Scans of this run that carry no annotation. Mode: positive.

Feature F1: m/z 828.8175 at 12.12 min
158.9651 (33) 226.9568 (100) 243.9453 (24) 294.9392 (29)
336.9409 (22) 406.9754 (36) 420.8965 (33) 430.9327 (52)
493.8440 (29) 647.8413 (28)

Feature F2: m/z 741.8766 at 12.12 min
200.9547 (93) 226.9534 (40) 265.9630 (100) 266.0022 (34)
294.9432 (40) 336.9337 (89) 381.2971 (39) 401.9376 (41)
430.9125 (38) 565.2234 (29)

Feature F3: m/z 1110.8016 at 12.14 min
226.9572 (69) 430.9180 (33) 498.8969 (31) 566.8952 (100)
568.8677 (29) 626.8705 (28) 634.8859 (59) 702.8749 (56)
770.8557 (39) 906.8191 (28)

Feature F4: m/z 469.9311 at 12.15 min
129.9884 (100) 130.9906 (27) 132.9879 (19) 158.9635 (52)
197.9753 (57) 226.9550 (21) 267.0959 (19) 304.2003 (18)
320.8812 (26) 329.1746 (33)

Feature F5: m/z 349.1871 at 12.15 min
164.9366 (14) 179.0726 (21) 205.0871 (19) 349.1864 (100)

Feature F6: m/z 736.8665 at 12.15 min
201.0514 (24) 226.9572 (100) 227.9502 (41) 294.9381 (47)
362.9320 (27) 381.3083 (29) 443.9323 (28) 469.9311 (25)
499.9083 (46) 702.8804 (31)

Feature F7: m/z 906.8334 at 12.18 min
158.9652 (19) 216.9330 (24) 226.9550 (41) 362.9304 (69)
368.8863 (14) 430.9195 (100) 431.9115 (19) 498.9063 (64)
566.8894 (37) 634.8873 (15)

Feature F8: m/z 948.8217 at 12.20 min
158.9676 (44) 226.9507 (100) 362.9302 (58) 369.2075 (30)
401.9372 (38) 404.9241 (43) 430.9287 (40) 540.8953 (49)
608.8804 (31) 676.8840 (35)

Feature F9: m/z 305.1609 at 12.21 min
158.9622 (22) 212.2374 (57) 261.1544 (22) 303.1980 (27)
305.1573 (100)

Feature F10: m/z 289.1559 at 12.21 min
125.9951 (100) 147.0110 (47) 159.0902 (56) 160.9911 (43)
166.9702 (45) 251.0681 (43) 261.1383 (39) 267.0568 (35)
275.0514 (39) 276.1615 (48)

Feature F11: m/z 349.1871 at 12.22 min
129.9870 (24) 147.0086 (16) 205.0842 (15) 291.1259 (19)
292.1421 (22) 331.1925 (17) 334.1581 (15) 347.1830 (21)
349.1892 (100)

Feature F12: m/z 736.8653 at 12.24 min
158.9674 (30) 200.9498 (18) 226.9535 (100) 294.9412 (28)
362.9296 (26) 381.3037 (21) 430.9172 (22) 498.9141 (20)
566.8952 (24) 716.7241 (18)

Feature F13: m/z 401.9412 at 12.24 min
129.9890 (100) 130.9713 (32) 136.1149 (29) 137.1138 (30)
150.1293 (25) 265.9716 (28) 283.2664 (45) 301.1603 (28)
327.1485 (28) 362.9058 (25)

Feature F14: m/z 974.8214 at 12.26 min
226.9539 (83) 239.9334 (22) 362.9298 (25) 430.9225 (84)
431.9091 (27) 498.9090 (100) 566.8898 (87) 634.8813 (28)
702.8736 (30) 710.5411 (23)

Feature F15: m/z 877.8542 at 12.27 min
158.9637 (43) 200.9550 (37) 226.9531 (100) 265.9644 (42)
362.9318 (67) 401.9432 (40) 404.9154 (53) 430.9171 (47)
469.9305 (52) 472.9084 (69)

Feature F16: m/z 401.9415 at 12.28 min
90.9773 (66) 111.0861 (34) 129.9889 (100) 132.9933 (62)
136.1182 (33) 158.9673 (42) 246.9197 (34) 283.2628 (36)
316.1979 (35) 400.2854 (32)

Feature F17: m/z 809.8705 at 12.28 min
150.1295 (100) 151.1312 (33) 226.9552 (98) 227.9546 (32)
265.9624 (28) 336.9280 (65) 362.9276 (27) 401.9357 (51)
404.9202 (33) 469.9303 (27)

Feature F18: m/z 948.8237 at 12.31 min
150.1403 (27) 226.9559 (100) 430.9151 (27) 540.8920 (42)
605.8936 (39) 673.8937 (28) 676.8618 (33) 741.9356 (37)
744.8787 (36) 814.8859 (27)

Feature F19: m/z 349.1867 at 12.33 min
116.9939 (41) 150.1354 (61) 213.0491 (47) 287.0855 (18)
320.7475 (5) 344.4148 (5) 349.1914 (100)

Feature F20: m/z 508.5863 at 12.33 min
218.9249 (17) 235.1790 (15) 239.9641 (15) 265.9619 (15)
276.9326 (15) 463.2249 (16) 463.3021 (17) 465.5194 (14)
493.3576 (15) 508.5877 (100)

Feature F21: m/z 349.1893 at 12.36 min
171.1070 (25) 175.0316 (18) 190.9769 (18) 216.0545 (14)
237.1823 (15) 285.2507 (19) 305.1973 (26) 347.1756 (14)
347.2498 (14) 349.1884 (100)

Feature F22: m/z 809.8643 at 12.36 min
150.1287 (100) 226.9555 (31) 265.9648 (34) 336.9303 (25)
362.9317 (15) 401.9384 (13) 404.9213 (27) 430.9233 (16)
469.9296 (24) 472.9116 (22)

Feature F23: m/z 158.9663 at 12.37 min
115.0496 (44) 119.0652 (54) 131.0624 (31) 133.0774 (65)
141.0734 (56) 143.0755 (39) 144.0747 (36) 145.0781 (57)
146.0858 (100) 157.0909 (37)

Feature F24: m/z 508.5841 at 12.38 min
158.9629 (10) 197.0810 (9) 235.1271 (11) 239.9673 (18)
300.9117 (9) 372.1655 (9) 390.3505 (10) 437.2152 (9)
464.5255 (17) 508.5886 (100)

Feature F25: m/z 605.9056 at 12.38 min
90.9769 (22) 158.9664 (29) 193.0065 (22) 197.9775 (36)
200.9555 (100) 226.9546 (93) 265.9640 (58) 281.9528 (23)
336.9237 (21) 521.6496 (21)

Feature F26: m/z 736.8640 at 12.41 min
226.9547 (100) 294.9475 (31) 336.9468 (32) 362.9371 (45)
381.3084 (35) 401.9468 (32) 430.9236 (64) 431.9363 (32)
498.9152 (30) 565.3511 (35)

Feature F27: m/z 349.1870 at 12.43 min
108.0819 (24) 109.1044 (28) 150.1306 (20) 176.0758 (21)
264.1798 (6) 279.0829 (15) 318.0621 (15) 347.2127 (5)
347.4241 (12) 349.1894 (100)

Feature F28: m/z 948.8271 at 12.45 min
158.9666 (81) 200.9550 (69) 226.9511 (100) 406.9754 (36)
430.9212 (44) 469.9314 (51) 472.9067 (44) 537.9214 (36)
540.8903 (46) 542.9340 (38)

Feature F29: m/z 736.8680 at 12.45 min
158.9632 (40) 200.9527 (25) 226.9554 (100) 362.9332 (52)
377.9855 (28) 430.9254 (60) 587.8731 (24) 598.8582 (24)
657.1443 (25) 733.4977 (29)

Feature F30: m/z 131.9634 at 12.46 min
106.0645 (43) 117.0606 (100) 117.1338 (25) 118.0727 (31)

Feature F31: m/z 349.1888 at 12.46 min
142.9649 (21) 311.1259 (2) 349.1894 (100)

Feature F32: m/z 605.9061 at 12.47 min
129.9870 (22) 158.9620 (32) 197.9807 (20) 200.9554 (100)
221.9862 (16) 226.9540 (56) 265.9659 (65) 348.1887 (15)
538.2985 (14) 539.2271 (14)

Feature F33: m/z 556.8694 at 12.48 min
135.0013 (37) 158.9689 (42) 200.9550 (86) 216.9308 (42)
226.9522 (100) 254.0918 (30) 254.2885 (30) 272.9233 (36)
348.8947 (34) 354.2719 (30)

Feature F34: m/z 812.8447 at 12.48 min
135.1071 (19) 150.1299 (100) 151.1309 (32) 226.9514 (42)
265.9716 (20) 333.9460 (19) 430.9221 (21) 469.9228 (26)
537.9006 (23) 540.8984 (32)

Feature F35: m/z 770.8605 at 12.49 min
158.9631 (30) 200.9568 (6) 226.9547 (100) 228.9549 (8)
294.9435 (16) 362.9313 (74) 363.9402 (12) 430.9182 (30)
436.9115 (6) 729.5576 (7)

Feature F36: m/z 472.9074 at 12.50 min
135.0027 (60) 158.9648 (23) 172.1160 (24) 195.0607 (20)
200.9547 (100) 240.9178 (23) 427.3755 (23) 470.3892 (20)
471.2867 (27) 471.3300 (31)

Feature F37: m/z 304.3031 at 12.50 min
91.0528 (95) 164.1095 (89) 174.1270 (74) 212.2412 (89)
259.1289 (78) 261.1447 (82) 275.1537 (75) 287.1193 (100)
290.1894 (72) 302.1869 (89)

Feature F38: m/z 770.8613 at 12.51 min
150.1306 (11) 158.9679 (11) 226.9546 (100) 227.9606 (13)
294.9442 (15) 362.9306 (47) 363.9336 (8) 430.9165 (24)
432.9449 (10) 498.9095 (13)

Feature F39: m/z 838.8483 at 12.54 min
158.9652 (11) 226.9532 (77) 294.9410 (29) 362.9308 (59)
363.9298 (17) 430.9208 (100) 431.9197 (16) 498.9066 (36)
566.8965 (8) 592.8973 (8)

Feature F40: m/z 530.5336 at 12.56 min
140.1412 (31) 158.9647 (27) 171.0992 (21) 174.0955 (21)
200.9534 (38) 226.9542 (100) 237.1118 (26) 294.9483 (20)
478.2336 (22) 530.5400 (36)

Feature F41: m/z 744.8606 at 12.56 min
158.9671 (38) 226.9550 (91) 270.9819 (41) 336.9297 (57)
362.9323 (39) 401.9459 (46) 469.9285 (55) 472.9128 (100)
474.9494 (38) 540.8947 (32)

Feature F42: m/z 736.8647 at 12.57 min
158.9621 (31) 226.9542 (100) 265.9582 (23) 312.9716 (23)
362.9306 (55) 430.2934 (27) 430.9193 (67) 462.8695 (25)
498.8979 (33) 614.3420 (24)

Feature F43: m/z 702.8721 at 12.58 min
150.1278 (4) 158.9665 (13) 226.9547 (100) 227.9579 (3)
294.9410 (11) 301.2155 (3) 362.9323 (30) 430.9162 (9)
431.9319 (3) 498.9132 (4)

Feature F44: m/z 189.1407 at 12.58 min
120.0837 (14) 131.0693 (13) 134.0734 (17) 134.0979 (100)
135.1012 (13) 148.1134 (13) 149.1190 (39) 173.1088 (22)
174.1189 (13) 175.1369 (13)

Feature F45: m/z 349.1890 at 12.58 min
107.9640 (19) 124.0414 (17) 193.2056 (2) 247.1856 (15)
303.1945 (16) 347.2646 (23) 349.1871 (100)

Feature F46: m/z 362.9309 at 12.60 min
90.9817 (42) 102.0685 (28) 151.1100 (22) 158.9661 (100)
161.0163 (34) 211.0928 (27) 226.9542 (86) 240.0598 (25)
250.8852 (25) 344.2302 (19)

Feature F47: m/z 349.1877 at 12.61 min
164.9366 (28) 203.0713 (33) 212.0278 (29) 218.1130 (34)
232.0611 (27) 243.1470 (21) 246.0916 (16) 347.1497 (25)
349.1874 (100)

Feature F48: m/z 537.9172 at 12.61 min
129.9905 (54) 158.9652 (42) 197.9783 (43) 200.9567 (100)
237.1363 (25) 265.9672 (36) 266.9650 (27) 270.9804 (26)
434.8963 (25) 535.5979 (25)

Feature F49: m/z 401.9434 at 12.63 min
129.9886 (100) 130.9895 (23) 150.1281 (22) 197.9797 (31)
226.9537 (28) 242.9764 (22) 269.0673 (23) 329.0338 (23)
362.9058 (23) 399.3153 (23)

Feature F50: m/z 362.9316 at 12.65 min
90.9758 (17) 104.9884 (16) 155.0621 (13) 158.9653 (100)
159.9703 (17) 226.9535 (44) 231.8519 (16) 232.0611 (18)
277.1844 (14) 303.1252 (16)

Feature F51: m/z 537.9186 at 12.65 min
129.9883 (42) 132.9856 (20) 158.9633 (41) 197.9781 (61)
200.9569 (100) 226.9494 (24) 226.9687 (26) 230.9316 (19)
265.9654 (44) 266.9885 (22)

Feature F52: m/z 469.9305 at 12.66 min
123.0415 (24) 129.9883 (100) 158.9685 (23) 197.9761 (35)
200.9484 (23) 249.1619 (21) 267.9878 (24) 301.1465 (21)
301.2121 (24) 467.4020 (24)

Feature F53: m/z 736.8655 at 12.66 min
106.9552 (37) 158.9630 (78) 191.0676 (39) 197.9845 (36)
226.9535 (100) 265.9644 (38) 311.0136 (38) 336.9251 (47)
362.9297 (43) 430.9151 (56)

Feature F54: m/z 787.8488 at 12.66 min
124.0879 (25) 165.0874 (23) 226.9546 (100) 243.9484 (23)
266.9593 (23) 294.9395 (33) 309.9810 (36) 311.9268 (27)
362.9304 (50) 447.9345 (23)

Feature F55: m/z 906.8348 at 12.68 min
158.9658 (20) 226.9545 (68) 294.9371 (18) 362.9314 (70)
430.9200 (100) 498.9042 (62) 499.9216 (15) 566.8970 (17)
634.8795 (15) 702.8685 (16)

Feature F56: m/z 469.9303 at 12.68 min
107.9785 (68) 129.9893 (100) 158.9655 (75) 178.0912 (66)
198.9602 (60) 200.9550 (99) 204.9189 (73) 226.9490 (65)
339.1425 (58) 468.2587 (60)

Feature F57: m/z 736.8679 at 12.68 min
226.9518 (100) 243.9433 (23) 294.9413 (19) 336.9266 (34)
362.9337 (66) 381.2951 (26) 430.9190 (52) 498.9091 (39)
673.4163 (20) 702.8647 (28)

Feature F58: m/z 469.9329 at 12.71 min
129.9891 (100) 132.9913 (40) 158.9704 (56) 197.9752 (32)
200.9555 (94) 226.9504 (35) 240.9703 (43) 267.9878 (32)
467.9357 (32) 468.2673 (39)

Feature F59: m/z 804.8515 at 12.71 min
158.9630 (35) 226.9566 (100) 227.9442 (18) 228.9675 (21)
242.9330 (19) 362.9300 (31) 430.9179 (32) 466.2368 (19)
589.1138 (18) 702.8572 (21)

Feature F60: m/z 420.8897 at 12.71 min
90.9769 (42) 129.9915 (48) 150.1281 (45) 216.9222 (100)
217.0854 (41) 218.9279 (45) 240.9240 (70) 285.0188 (40)
351.0839 (50) 353.2735 (71)

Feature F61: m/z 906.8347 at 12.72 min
158.9673 (14) 226.9543 (77) 242.9392 (25) 362.9303 (79)
402.8745 (15) 430.9187 (100) 431.9338 (19) 498.9065 (88)
566.8961 (52) 634.8760 (21)

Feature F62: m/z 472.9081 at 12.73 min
111.1175 (52) 129.9895 (97) 134.0204 (48) 135.0023 (82)
158.9670 (100) 200.9532 (89) 240.9178 (70) 291.1225 (53)
337.2028 (48) 344.1711 (57)

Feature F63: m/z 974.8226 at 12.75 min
226.9550 (68) 362.9292 (31) 430.9195 (94) 431.9317 (40)
498.9103 (78) 566.8932 (100) 634.8892 (30) 635.8958 (30)
702.8722 (41) 811.5613 (23)

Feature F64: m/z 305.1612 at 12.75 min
91.0528 (45) 122.0919 (39) 199.9833 (23) 212.2423 (100)
213.2495 (35) 249.1387 (25) 250.0694 (28) 274.1609 (39)

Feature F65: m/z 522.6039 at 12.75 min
140.9647 (9) 158.9659 (8) 230.9286 (9) 270.3223 (9)
282.3272 (10) 456.8477 (9) 483.4267 (10) 493.5698 (9)
504.8775 (10) 522.6009 (100)

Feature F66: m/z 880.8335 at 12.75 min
211.0552 (43) 226.9512 (71) 362.9196 (52) 430.9278 (43)
537.9136 (51) 540.8887 (47) 605.9017 (60) 608.8835 (100)
610.9185 (44) 809.8471 (52)

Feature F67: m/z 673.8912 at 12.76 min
135.0022 (14) 158.9671 (20) 200.9539 (31) 203.0373 (14)
226.9542 (33) 234.1698 (16) 265.9661 (100) 310.9435 (13)
336.9312 (46) 502.8940 (22)

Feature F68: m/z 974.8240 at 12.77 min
226.9540 (70) 270.9804 (19) 311.0242 (20) 362.9284 (42)
430.9156 (100) 498.9036 (55) 566.8894 (69) 567.8968 (24)
634.8843 (41) 702.8830 (20)

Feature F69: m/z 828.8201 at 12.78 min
158.9630 (70) 164.1503 (78) 184.0750 (42) 226.9548 (68)
294.9437 (55) 352.8990 (100) 354.8989 (69) 362.9316 (54)
430.9208 (69) 474.9533 (59)

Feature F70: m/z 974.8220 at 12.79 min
226.9582 (59) 265.9647 (33) 362.9326 (38) 430.9233 (81)
498.9129 (100) 566.8964 (100) 567.0038 (30) 568.8920 (33)
634.8775 (27) 702.8660 (60)

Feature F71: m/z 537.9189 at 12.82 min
129.9894 (45) 134.9967 (18) 158.9683 (23) 181.0863 (20)
200.9553 (100) 221.9714 (17) 225.0807 (17) 226.9594 (23)
265.9683 (26) 325.1752 (18)

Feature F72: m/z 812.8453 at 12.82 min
150.1302 (100) 151.1333 (22) 158.9641 (15) 226.9524 (22)
362.9273 (21) 430.9211 (15) 469.9277 (13) 472.9096 (14)
537.9187 (14) 540.8943 (18)

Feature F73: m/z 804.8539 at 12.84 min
143.1541 (34) 226.9557 (100) 362.9291 (86) 430.9225 (54)
435.1744 (37) 498.9085 (53) 541.2670 (36) 668.8483 (34)
770.8480 (51) 802.5464 (40)

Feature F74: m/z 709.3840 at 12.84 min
151.1296 (41) 158.9684 (50) 174.9447 (42) 216.9290 (56)
226.9570 (100) 362.9326 (82) 417.9000 (47) 430.9227 (59)
439.1566 (47) 709.3798 (76)

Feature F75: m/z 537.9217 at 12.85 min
129.9900 (83) 130.9895 (28) 135.0007 (27) 158.9684 (69)
159.9675 (59) 197.9818 (34) 200.9535 (100) 226.9577 (32)
282.3372 (32) 288.9026 (29)

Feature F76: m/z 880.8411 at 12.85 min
152.1417 (40) 226.9571 (100) 270.9761 (65) 362.9230 (80)
430.9204 (61) 469.9246 (51) 605.9255 (53) 608.8871 (55)
676.8774 (56) 794.8606 (42)

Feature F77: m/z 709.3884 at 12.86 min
226.9516 (90) 242.9361 (54) 265.9651 (57) 336.9308 (41)
378.8992 (41) 378.9328 (42) 498.9057 (57) 503.8853 (52)
519.5517 (43) 709.3914 (100)

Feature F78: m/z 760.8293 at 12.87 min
158.9677 (32) 200.9512 (38) 216.9283 (22) 226.9557 (100)
265.9610 (20) 336.9239 (26) 352.9008 (22) 420.8872 (33)
430.9189 (21) 533.2451 (20)

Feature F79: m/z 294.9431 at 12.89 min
90.9788 (46) 129.9892 (40) 158.0227 (37) 158.9646 (100)
236.1475 (21) 285.0390 (29) 293.2043 (29)

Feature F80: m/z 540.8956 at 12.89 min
135.0039 (20) 151.1271 (23) 160.0078 (19) 200.9527 (100)
201.9554 (17) 202.9919 (19) 226.9560 (26) 243.9577 (21)
270.9791 (25) 282.3164 (19)

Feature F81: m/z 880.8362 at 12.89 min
200.9536 (53) 226.9597 (94) 336.9268 (41) 341.1576 (35)
537.9075 (68) 540.8820 (42) 605.9188 (59) 608.8816 (100)
651.8848 (49) 744.8527 (45)

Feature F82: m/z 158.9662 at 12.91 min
92.0507 (18) 120.0750 (38) 134.1010 (26) 145.0749 (30)
146.0857 (100) 147.1196 (17) 147.9802 (44)

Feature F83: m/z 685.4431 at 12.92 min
200.9564 (29) 226.9540 (60) 294.9425 (51) 383.1764 (31)
401.9404 (25) 411.2003 (26) 430.9109 (30) 624.8391 (26)
683.4418 (31) 685.4418 (100)

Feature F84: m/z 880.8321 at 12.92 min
158.9654 (68) 226.9526 (90) 430.9195 (43) 472.9136 (37)
474.9459 (48) 566.9422 (34) 605.9261 (34) 608.8797 (100)
676.8694 (56) 842.3211 (35)

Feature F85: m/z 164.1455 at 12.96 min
106.0686 (13) 120.0806 (25) 121.0921 (14) 122.0919 (14)
133.0912 (13) 134.0990 (79) 135.1055 (100) 136.1059 (38)
148.1156 (20) 149.1196 (21)

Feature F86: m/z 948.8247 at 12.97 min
226.9576 (100) 270.9771 (27) 472.8953 (40) 605.9214 (35)
676.8665 (27) 744.8728 (38) 745.8574 (28) 809.8694 (39)
851.3441 (29) 855.9028 (27)

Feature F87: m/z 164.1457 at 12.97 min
96.0788 (17) 120.0829 (42) 132.0806 (11) 134.0977 (100)
135.1048 (85) 146.1005 (11) 148.1142 (27) 149.1233 (24)
150.1232 (16) 164.1467 (15)

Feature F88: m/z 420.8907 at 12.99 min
137.0136 (45) 158.9686 (69) 216.9259 (94) 221.0650 (51)
226.9496 (100) 240.9318 (71) 283.1169 (40) 353.2594 (40)
404.1018 (47) 419.2713 (85)

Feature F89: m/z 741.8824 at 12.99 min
200.9571 (63) 226.9540 (68) 241.0012 (35) 265.9656 (69)
294.9377 (32) 333.9573 (35) 336.9297 (100) 362.9194 (46)
404.9232 (38) 547.1725 (33)

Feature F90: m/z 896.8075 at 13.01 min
135.0070 (28) 158.9675 (35) 226.9534 (100) 420.8866 (28)
421.8984 (31) 430.9212 (29) 472.9054 (31) 556.8703 (34)
624.8505 (37) 676.8862 (34)

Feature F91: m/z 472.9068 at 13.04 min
123.0437 (22) 130.9873 (26) 132.9672 (22) 132.9879 (29)
135.0067 (34) 158.9698 (25) 200.9559 (100) 271.1377 (22)
387.3326 (23) 470.2806 (21)

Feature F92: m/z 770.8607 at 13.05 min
158.9674 (17) 184.0793 (11) 226.9557 (100) 227.9545 (8)
294.9398 (15) 362.9285 (71) 430.9209 (44) 431.9232 (9)
432.9162 (9) 498.9065 (17)

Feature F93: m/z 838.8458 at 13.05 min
158.9674 (16) 226.9541 (65) 294.9428 (20) 362.9320 (65)
363.9364 (11) 430.9214 (100) 431.9216 (13) 498.9054 (33)
534.8502 (8) 566.8871 (8)

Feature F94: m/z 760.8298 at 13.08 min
158.9634 (40) 200.9586 (18) 216.9287 (33) 226.9543 (100)
234.0663 (19) 336.9336 (20) 352.9027 (28) 354.8937 (34)
420.8887 (29) 510.0017 (17)

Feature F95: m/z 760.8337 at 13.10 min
158.9690 (21) 200.9534 (17) 216.9259 (20) 226.9540 (100)
265.9684 (23) 352.9012 (40) 354.9015 (19) 362.9314 (30)
420.8923 (32) 430.9242 (25)

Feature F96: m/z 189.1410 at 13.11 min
116.0593 (39) 133.0879 (40) 134.0977 (100) 135.0996 (41)
144.0794 (40) 145.0941 (36) 148.1110 (30) 149.1205 (72)
159.0977 (31) 172.1133 (39)

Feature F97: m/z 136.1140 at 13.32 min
84.9543 (13) 107.0766 (14) 116.9315 (15) 118.0662 (15)
120.0827 (49) 120.9468 (18) 121.0885 (100) 122.0919 (27)
134.0964 (54) 136.1115 (17)

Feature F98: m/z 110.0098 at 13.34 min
98.9619 (100)

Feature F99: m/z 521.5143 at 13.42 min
321.8569 (48) 404.4954 (56) 408.9209 (56) 411.5046 (47)
433.8095 (49) 442.4908 (85) 447.8405 (47) 452.0066 (50)
480.4900 (100) 507.4986 (53)

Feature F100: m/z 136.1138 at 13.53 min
97.9902 (31) 106.0668 (52) 106.9634 (31) 115.9693 (43)
116.9308 (30) 118.0619 (35) 118.9349 (31) 119.0717 (23)
120.0813 (67) 121.0891 (100)
